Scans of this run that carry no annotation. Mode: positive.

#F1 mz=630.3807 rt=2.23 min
Mass:
100.113 119.084 263.128 397.202 416.263 417.259 531.274 571.331 613.493 630.377
int:
3.8 5.4 2.7 4.7 3.9 5.9 17.4 2.0 2.1 100.0

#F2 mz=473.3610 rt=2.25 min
Mass:
59.063 295.195 353.148 353.211 353.240 355.216 413.207 413.258 438.373 473.360
int:
4.4 25.4 2.2 0.6 7.3 2.3 0.7 4.6 0.7 100.0

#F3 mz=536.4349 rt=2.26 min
Mass:
221.155 279.226 347.298 369.277 383.298 419.319 465.373 483.391 501.397 519.407
int:
16.4 8.7 25.6 10.5 13.6 17.3 14.9 12.8 54.9 100.0

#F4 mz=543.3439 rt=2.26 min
Mass:
104.107 240.102 321.241 341.300 447.224 459.213 506.293 506.361 513.793 543.344
int:
9.7 4.3 3.0 4.1 3.7 5.0 4.2 14.9 4.0 100.0

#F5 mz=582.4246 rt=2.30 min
Mass:
184.073 506.361 524.371 582.424
int:
10.1 7.0 100.0 14.5

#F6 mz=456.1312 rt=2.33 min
Mass:
281.095 351.145 359.046 387.051 400.078 403.356 415.112 421.374 439.369 456.135
int:
12.7 4.4 25.2 6.9 4.7 7.0 15.3 4.8 4.9 100.0

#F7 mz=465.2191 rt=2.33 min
Mass:
119.087 197.071 220.124 223.146 225.068 235.148 237.164 281.117 331.144 465.225
int:
10.9 9.7 38.2 24.9 8.3 100.0 23.3 14.1 86.7 49.8

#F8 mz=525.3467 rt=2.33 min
Mass:
86.098 104.108 105.111 125.000 184.074 185.076 342.310 448.291 507.364 523.698
int:
4.3 21.9 6.0 7.0 100.0 31.4 7.6 3.7 64.8 3.7

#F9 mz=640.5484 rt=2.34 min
Mass:
279.234 525.382 559.467 577.482 595.478 595.505 605.506 623.285 623.324 640.550
int:
6.2 3.0 11.0 24.8 2.6 3.9 3.4 3.7 3.0 100.0

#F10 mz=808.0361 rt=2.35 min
Mass:
487.277 546.354 808.033
int:
23.7 100.0 22.5

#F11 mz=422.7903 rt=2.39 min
Mass:
104.108 112.991 162.946 184.074 192.958 240.098 321.211 322.216 323.226 422.792
int:
7.2 9.4 7.5 27.5 8.1 13.1 36.0 7.1 42.5 100.0

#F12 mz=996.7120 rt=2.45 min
Mass:
487.280 546.355 547.353 548.354 572.368 714.439 856.018 936.639 938.636 996.713
int:
6.5 100.0 6.8 3.5 4.5 2.8 2.1 6.8 2.4 38.7

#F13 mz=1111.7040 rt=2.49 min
Mass:
473.361 474.360 475.376 546.355 581.252 617.476 637.305 659.290 660.298 661.292
int:
7.3 10.7 21.1 100.0 5.8 7.5 9.7 23.0 7.0 6.3

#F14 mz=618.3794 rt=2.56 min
Mass:
88.113 119.085 337.235 338.245 339.256 340.253 531.276 601.328 616.509 618.379
int:
43.4 1.7 2.0 2.3 3.0 3.1 6.1 1.4 1.6 100.0

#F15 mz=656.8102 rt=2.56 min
Mass:
525.182 581.242 582.249 583.249 584.257 637.304 639.312 640.318 654.331 656.812
int:
8.9 36.9 11.0 39.2 7.5 100.0 98.6 24.6 12.7 26.0

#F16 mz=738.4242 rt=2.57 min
Mass:
60.083 100.112 101.109 102.091 102.128 525.187 581.242 637.301 736.061 738.421
int:
0.6 0.8 2.3 1.3 27.3 0.8 4.2 13.4 0.7 100.0

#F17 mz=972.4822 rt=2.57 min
Mass:
525.175 581.244 637.305 638.310 654.332 655.338 972.482
int:
3.1 16.0 100.0 10.3 29.6 2.9 20.9

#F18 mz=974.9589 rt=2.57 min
Mass:
581.242 637.305 638.307 639.308 654.334 655.337 659.287 660.292 966.449 974.958
int:
15.0 100.0 15.3 5.4 17.3 3.7 70.8 7.5 2.7 54.8

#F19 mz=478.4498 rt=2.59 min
Mass:
88.113 251.164 269.132 297.126 395.202 418.187 443.352 460.195 460.399 478.446
int:
99.4 3.4 3.5 3.7 3.2 13.2 11.3 10.4 5.2 100.0

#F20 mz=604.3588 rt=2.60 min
Mass:
74.098 119.085 235.147 397.203 433.161 531.256 531.279 604.365
int:
9.2 2.9 1.7 5.3 1.6 3.5 15.5 100.0

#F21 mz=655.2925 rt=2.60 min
Mass:
337.025 393.087 394.092 525.182 526.185 581.244 582.246 637.307 638.308 639.318
int:
3.0 2.9 2.5 5.7 11.3 11.8 33.3 7.4 100.0 2.5

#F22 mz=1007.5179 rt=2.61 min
Mass:
369.297 370.299 581.244 637.304 638.308 654.335 724.406 725.413 947.502 1007.517
int:
6.4 4.4 14.0 100.0 10.7 20.9 78.1 6.4 10.5 14.5

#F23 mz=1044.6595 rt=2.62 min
Mass:
195.123 391.288 391.343 408.368 581.243 637.303 654.331 974.917 984.531 1044.665
int:
21.3 6.7 53.0 94.6 6.5 100.0 42.7 4.7 17.5 17.4

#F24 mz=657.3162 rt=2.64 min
Mass:
527.187 528.188 581.244 582.245 583.247 584.250 637.304 638.309 639.311 640.314
int:
3.4 5.3 8.3 6.5 10.8 31.7 20.3 19.0 4.3 100.0

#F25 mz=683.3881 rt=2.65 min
Mass:
219.174 525.183 526.185 581.242 582.242 637.305 638.308
int:
3.6 3.5 8.9 10.7 52.1 7.3 100.0

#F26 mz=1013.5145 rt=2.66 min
Mass:
376.320 377.333 581.242 637.308 638.312 654.334 659.289 736.413 974.924 1013.526
int:
16.4 9.6 13.4 100.0 10.2 21.1 72.5 95.3 24.5 43.1

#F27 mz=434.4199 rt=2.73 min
Mass:
88.113 377.099 378.093 389.272 399.330 416.355 417.149 417.223 417.338 434.423
int:
93.7 9.7 40.2 15.1 13.0 16.1 10.9 21.1 15.6 100.0

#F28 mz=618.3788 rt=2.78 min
Mass:
88.077 88.113 337.236 531.279 618.378
int:
1.0 47.0 1.2 4.5 100.0

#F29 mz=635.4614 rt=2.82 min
Mass:
59.062 337.206 355.216 373.223 532.265 553.250 633.431 635.458
int:
1.7 1.6 13.5 0.7 0.6 2.6 0.7 100.0

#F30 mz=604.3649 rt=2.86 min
Mass:
74.098 88.113 119.086 323.279 324.280 531.271 544.360 544.376 563.229 604.361
int:
21.4 3.2 3.0 5.4 7.0 14.9 4.2 5.6 1.4 100.0

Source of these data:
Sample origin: Homo sapiens
Study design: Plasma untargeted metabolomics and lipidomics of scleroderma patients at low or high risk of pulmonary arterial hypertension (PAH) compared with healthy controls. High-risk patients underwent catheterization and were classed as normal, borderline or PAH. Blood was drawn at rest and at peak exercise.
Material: plasma
Treatment: peak exercise
Clinical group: scleroderma, high risk, normal pulmonary pressures
Method: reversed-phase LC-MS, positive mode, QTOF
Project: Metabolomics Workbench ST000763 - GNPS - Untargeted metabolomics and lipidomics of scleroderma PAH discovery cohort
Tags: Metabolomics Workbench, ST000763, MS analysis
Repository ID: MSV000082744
